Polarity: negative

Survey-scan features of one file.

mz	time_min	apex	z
426.025	0.96	1.0e2	-
1280.133	0.96	9.7e1	-
323.024	0.96	9.3e1	-
559.944	0.96	9.0e1	-
736.122	0.96	8.9e1	-
189.001	0.96	8.8e1	-
166.973	0.96	6.9e1	-
115.001	0.96	1.9e2	-
760.061	0.96	9.1e1	-
577.978	0.98	1.0e2	-
491.982	0.98	6.4e1	-
133.011	0.99	2.3e2	-
566.047	1.00	1.1e2	-
423.026	1.07	6.4e1	-
503.157	1.16	9.6e1	1
175.023	1.21	9.4e1	-
344.031	1.23	9.0e1	-
493.944	1.25	7.0e1	-
424.019	1.30	6.9e2	1
423.027	1.30	6.5e2	-
819.006	1.30	4.3e2	1
423.025	1.31	6.1e2	-
781.052	1.31	1.1e2	-
1088.131	1.32	6.9e1	-
703.056	1.34	8.2e1	-
456.949	1.35	7.3e1	-
337.071	1.36	8.1e1	-
756.010	1.38	5.4e2	-
1151.994	1.38	1.1e2	-
248.842	1.39	7.1e1	-
757.005	1.40	6.7e2	1
565.035	1.40	6.7e1	-
1133.002	1.40	6.6e1	-
755.005	1.40	2.1e3	-
358.591	1.41	3.2e2	-
771.966	1.41	1.1e2	-
357.991	1.43	3.8e3	-
1421.123	1.43	1.8e2	1
868.941	1.43	6.5e1	-
1690.251	1.45	1.4e2	-
1024.133	1.45	1.9e3	1
1077.056	1.45	8.6e1	1
718.032	1.46	2.4e2	1
272.083	1.47	1.1e2	1
815.977	1.47	8.9e1	1
457.954	1.47	7.7e1	1
254.074	1.47	7.4e1	-
306.072	1.48	3.6e2	1
665.101	1.48	2.8e2	-
703.054	1.48	1.9e2	1
272.087	1.48	1.1e2	1
1691.258	1.48	1.0e2	1
667.095	1.48	8.9e1	-
666.093	1.49	1.2e2	-
637.104	1.50	8.9e1	-
456.943	1.51	1.1e2	-
540.049	1.54	1.9e2	1
1021.129	1.55	2.0e2	1
1380.158	1.56	6.4e1	-
1151.993	1.60	6.9e1	-
739.034	1.62	2.9e2	1
1100.044	1.62	9.2e1	1
607.895	1.62	8.0e1	-
771.964	1.63	2.7e2	1
767.971	1.63	7.3e1	-
769.963	1.64	1.0e3	-
867.934	1.64	9.1e1	-
227.022	1.64	8.2e1	-
607.905	1.64	7.7e1	-
1138.015	1.65	7.6e1	1
179.994	1.65	6.5e1	-
361.037	1.66	2.4e2	-
1133.002	1.66	1.8e2	1
637.097	1.66	1.8e2	1
1114.038	1.66	1.4e2	-
195.031	1.66	1.0e2	-
248.845	1.66	9.2e1	-
357.981	1.67	3.4e3	-
359.014	1.67	2.3e3	-
360.010	1.67	2.2e3	-
358.594	1.67	1.2e3	-
437.979	1.67	8.8e2	1
358.311	1.67	3.4e2	-
240.999	1.67	1.5e2	1
759.006	1.67	1.1e2	-
290.982	1.67	1.1e2	-
517.938	1.67	7.2e1	-
1076.085	1.67	6.7e1	-
358.466	1.67	1.1e3	-
717.052	1.67	7.9e2	1
1130.005	1.67	7.8e2	1
1128.999	1.67	4.2e2	-
741.015	1.67	3.3e2	1
770.968	1.67	3.0e2	-
161.983	1.67	2.8e2	1
116.016	1.67	2.7e2	-
274.986	1.67	2.7e2	-
797.012	1.67	1.8e2	1
834.963	1.67	8.0e1	-
850.932	1.67	8.0e1	-
520.073	1.67	6.6e1	1
259.008	1.68	4.3e2	-
868.937	1.69	9.4e1	-
691.010	1.69	7.2e1	-
195.972	1.69	6.7e1	-
1138.001	1.69	6.6e1	1
278.069	1.70	6.9e1	-
362.029	1.71	1.1e2	-
690.007	1.72	2.6e2	-
526.940	1.73	1.1e2	-
763.203	1.87	3.0e2	1
649.093	1.89	1.2e2	-
970.169	1.89	1.2e2	-
611.132	1.89	2.3e3	1
665.053	1.89	2.2e2	1
664.051	1.89	1.9e2	-
970.180	1.89	9.7e1	-
709.100	1.89	7.3e1	-
667.061	1.89	7.0e1	-
306.077	1.90	9.2e1	-
631.163	1.90	7.8e1	-
645.183	1.98	3.3e2	1
763.204	1.98	2.9e2	-
647.198	2.01	2.5e2	-
450.054	2.01	7.6e1	-
685.174	2.05	1.2e2	-
645.183	2.10	2.6e2	-
1323.401	2.13	7.3e1	1
340.125	2.19	1.2e2	-
373.040	2.30	6.4e2	-
374.037	2.30	5.3e2	1
470.957	2.30	1.0e2	-
536.108	2.33	2.8e2	1
147.064	2.33	8.6e1	-
464.069	2.39	2.5e2	-
481.055	2.40	3.4e2	-
208.060	2.43	1.2e2	-
179.037	2.43	7.9e1	-
341.081	2.44	1.2e3	-
342.091	2.44	2.5e2	-
343.089	2.44	1.3e2	-
357.084	2.44	1.1e2	-
395.008	2.45	7.2e1	-
309.114	2.51	2.1e2	-
164.070	2.56	9.7e1	-
479.036	2.57	1.2e2	1
463.042	2.58	1.2e2	-
477.018	2.58	8.2e1	-
408.022	2.59	8.0e2	-
407.030	2.59	7.7e2	-
409.032	2.59	1.0e2	-
504.940	2.59	9.7e1	-
410.029	2.59	6.8e1	-
422.020	2.60	4.3e2	1
341.087	2.66	1.2e2	-
315.066	2.66	5.0e2	1
374.052	2.68	4.4e2	-
374.056	2.69	3.2e2	-
138.053	2.77	8.4e1	-
404.003	2.83	8.9e1	-
478.078	2.87	1.7e3	1
197.044	2.87	6.8e1	-
353.094	2.88	1.5e2	-
385.108	2.92	7.3e1	-
593.163	2.92	6.8e1	-
569.185	2.95	7.9e1	-
727.187	2.97	4.1e2	1
386.052	2.98	2.3e2	1
420.041	3.13	1.8e2	-
508.091	3.15	3.3e2	1
436.039	3.15	9.5e1	-
323.125	3.16	1.1e3	-
324.135	3.16	2.0e2	-
377.053	3.16	7.4e1	-
624.034	3.20	2.6e2	-
286.061	3.21	2.8e2	-
153.016	3.21	1.6e2	-
152.008	3.21	1.1e2	-
371.097	3.22	1.3e2	-
203.080	3.23	8.9e1	-
388.070	3.29	1.1e2	-
551.172	3.31	2.6e2	1
591.019	3.38	2.8e2	1
985.209	3.38	2.7e2	1
1038.123	3.38	1.8e2	1
492.619	3.38	7.2e1	-
493.086	3.39	3.2e3	-
494.094	3.39	3.0e3	1
428.100	3.39	5.1e2	1
942.158	3.39	2.0e2	-
995.068	3.39	1.0e2	-
962.132	3.39	9.5e1	-
940.163	3.40	5.0e2	-
450.044	3.40	3.2e2	-
993.065	3.40	2.5e2	-
527.008	3.40	1.4e2	-
860.200	3.40	1.2e2	-
964.122	3.40	1.1e2	-
290.983	3.40	8.4e1	-
1444.144	3.40	8.2e1	-
642.979	3.40	6.5e1	-
448.044	3.41	2.6e3	-
388.071	3.41	3.3e2	1
815.151	3.41	3.1e2	1
948.018	3.41	2.6e2	1
895.109	3.41	2.5e2	1
479.040	3.41	2.4e2	1
447.549	3.41	1.9e2	-
919.073	3.41	1.3e2	-
917.088	3.41	1.1e2	1
933.073	3.41	7.2e1	-
451.047	3.43	2.4e2	-
223.056	3.44	7.3e2	-
224.063	3.44	1.0e2	-
771.227	3.44	9.6e1	-
530.033	3.45	7.7e1	-
388.070	3.53	3.6e2	1
385.112	3.54	9.6e1	-
624.145	3.54	6.6e1	-
755.195	3.56	2.1e2	1
609.142	3.59	8.4e1	-
247.058	3.70	2.7e2	-
521.195	3.70	1.1e2	-
508.090	3.70	2.0e2	-
385.114	3.74	1.2e2	-
1133.303	3.74	1.2e2	1
739.198	3.75	4.4e3	1
742.215	3.75	1.2e2	-
839.133	3.75	1.4e2	-
434.060	3.80	9.7e1	-
375.145	3.80	7.7e1	-
583.197	3.81	1.2e2	-
450.056	3.81	7.9e1	-
327.123	3.81	7.2e1	-
277.071	3.81	6.6e1	-
530.031	3.82	3.8e2	-
531.037	3.82	2.4e2	1
386.107	3.84	2.0e3	-
205.040	3.84	1.5e3	-
223.053	3.84	1.4e3	-
771.224	3.84	8.9e2	1
824.140	3.84	8.4e2	1
1210.261	3.84	6.2e2	1
387.118	3.84	4.1e2	-
871.153	3.84	4.0e2	1
206.053	3.84	3.1e2	-
265.070	3.84	2.7e2	-
325.090	3.84	2.4e2	-
224.064	3.84	2.3e2	1
421.089	3.84	1.9e2	-
1597.385	3.84	1.6e2	-
607.159	3.84	1.5e2	-
795.185	3.84	1.1e2	-
860.117	3.84	9.9e1	-
807.205	3.84	9.4e1	-
483.075	3.84	8.4e1	-
179.067	3.84	7.9e1	-
191.030	3.84	7.4e1	-
473.082	3.84	7.1e1	-
385.576	3.84	6.4e1	-
247.056	3.85	7.2e2	-
190.022	3.85	4.2e2	-
551.172	3.85	2.9e2	1
769.214	3.85	2.7e2	1
164.045	3.85	2.4e2	1
295.079	3.85	1.4e2	-
427.104	3.85	1.3e2	-
501.078	3.85	8.6e1	-
1208.273	3.85	7.4e1	1
822.141	3.85	7.0e1	1
520.985	3.86	6.6e1	1
468.146	3.88	1.6e2	1
593.151	3.88	1.4e2	-
478.049	3.92	2.2e3	-
479.054	3.92	1.7e3	-
861.164	3.92	3.5e2	-
509.048	3.92	3.2e2	-
480.067	3.92	2.6e2	-
575.973	3.92	2.2e2	1
1008.043	3.92	1.6e2	1
955.129	3.92	1.6e2	1
711.095	3.92	1.1e2	-
879.170	3.92	1.1e2	-
977.120	3.92	9.3e1	-
475.040	3.92	8.0e1	-
863.167	3.92	8.0e1	1
873.156	3.93	4.5e2	1
493.056	3.93	2.5e2	1
711.105	3.93	8.8e1	-
481.056	3.94	3.4e2	-
508.111	3.94	7.5e1	-
525.042	3.94	7.5e1	-
506.117	3.96	2.7e2	-
389.121	3.96	2.1e2	-
341.103	3.96	6.7e1	-
551.171	3.97	1.5e2	-
577.151	3.97	1.2e2	1
485.035	3.97	9.8e1	-
509.972	3.97	8.5e1	-
549.080	3.97	7.0e1	-
205.046	3.98	5.8e2	-
386.112	3.98	5.5e2	1
223.058	3.98	5.4e2	1
824.142	3.98	2.9e2	-
247.059	3.98	2.7e2	1
484.026	3.98	2.3e2	-
190.024	3.98	1.4e2	-
265.071	3.98	8.6e1	-
164.044	3.98	8.2e1	-
826.151	3.98	7.0e1	-
609.142	3.99	3.1e2	1
164.046	3.99	9.0e1	-
325.095	3.99	7.5e1	-
474.001	3.99	6.4e1	-
519.182	4.00	4.2e2	1
681.234	4.00	3.4e2	1
357.135	4.00	1.5e2	-
717.221	4.00	8.2e1	-
734.150	4.00	6.7e1	1
667.184	4.01	7.5e1	-
431.188	4.03	2.9e2	1
385.185	4.03	2.2e2	-
389.120	4.03	1.9e2	-
369.077	4.04	7.2e2	1
193.048	4.04	1.1e2	-
975.372	4.04	8.9e1	1
505.167	4.06	2.3e2	-
519.175	4.09	7.5e1	-
755.198	4.11	9.3e1	-
593.146	4.14	1.2e2	-
567.130	4.15	7.8e1	2
1341.330	4.16	4.4e2	1
648.157	4.16	3.8e2	2
825.238	4.16	3.3e2	1
369.078	4.17	2.9e2	1
460.131	4.18	2.3e2	-
352.098	4.19	1.2e2	-
646.051	4.25	8.7e1	-
593.138	4.26	4.0e3	1
692.065	4.26	1.1e2	-
693.070	4.26	1.1e2	-
389.122	4.26	7.1e1	-
322.090	4.27	1.4e2	-
915.270	4.28	2.2e2	-
968.198	4.28	9.1e1	-
969.187	4.28	6.8e1	-
696.149	4.29	2.0e2	-
420.032	4.29	1.9e2	1
235.116	4.29	1.9e2	1
335.039	4.29	9.8e1	-
101.022	4.29	6.6e1	-
535.188	4.33	3.4e2	1
753.216	4.37	9.7e2	1
591.166	4.37	2.0e2	1
739.207	4.38	7.6e1	-
852.133	4.38	6.4e1	1
475.168	4.39	1.1e2	1
480.095	4.39	7.4e1	-
385.183	4.40	2.4e2	-
530.104	4.40	1.1e2	-
402.086	4.41	6.5e1	-
797.317	4.47	2.4e2	1
813.311	4.47	1.5e2	1
480.044	4.51	3.8e3	-
481.058	4.51	1.1e3	-
482.059	4.51	7.4e2	1
483.061	4.51	1.3e2	-
578.977	4.51	1.2e2	-
358.027	4.51	8.5e1	-
958.131	4.51	6.4e1	-
477.043	4.52	3.9e3	-
446.038	4.52	1.3e3	-
478.057	4.52	1.1e3	-
447.045	4.52	9.0e2	-
479.057	4.52	8.2e2	-
449.057	4.52	1.9e2	-
509.049	4.52	1.8e2	-
575.973	4.52	1.5e2	1
1008.050	4.52	7.4e1	-
448.062	4.52	6.9e2	-
450.069	4.52	9.8e1	-
464.067	4.53	1.8e2	1
431.187	4.57	5.7e2	1
530.105	4.57	2.6e2	-
510.051	4.57	1.2e2	-
485.106	4.57	9.0e1	1
824.287	4.57	6.9e1	-
753.217	4.58	2.5e2	1
578.152	4.61	1.5e3	1
577.140	4.62	4.4e3	-
676.069	4.62	2.4e2	-
677.071	4.62	2.1e2	1
1155.321	4.62	9.3e1	-
795.235	4.62	7.5e1	-
959.365	4.64	9.6e1	1
975.368	4.65	7.9e1	1
566.186	4.66	6.7e1	-
565.190	4.68	1.5e2	-
521.200	4.68	2.5e2	-
329.138	4.69	2.5e2	1
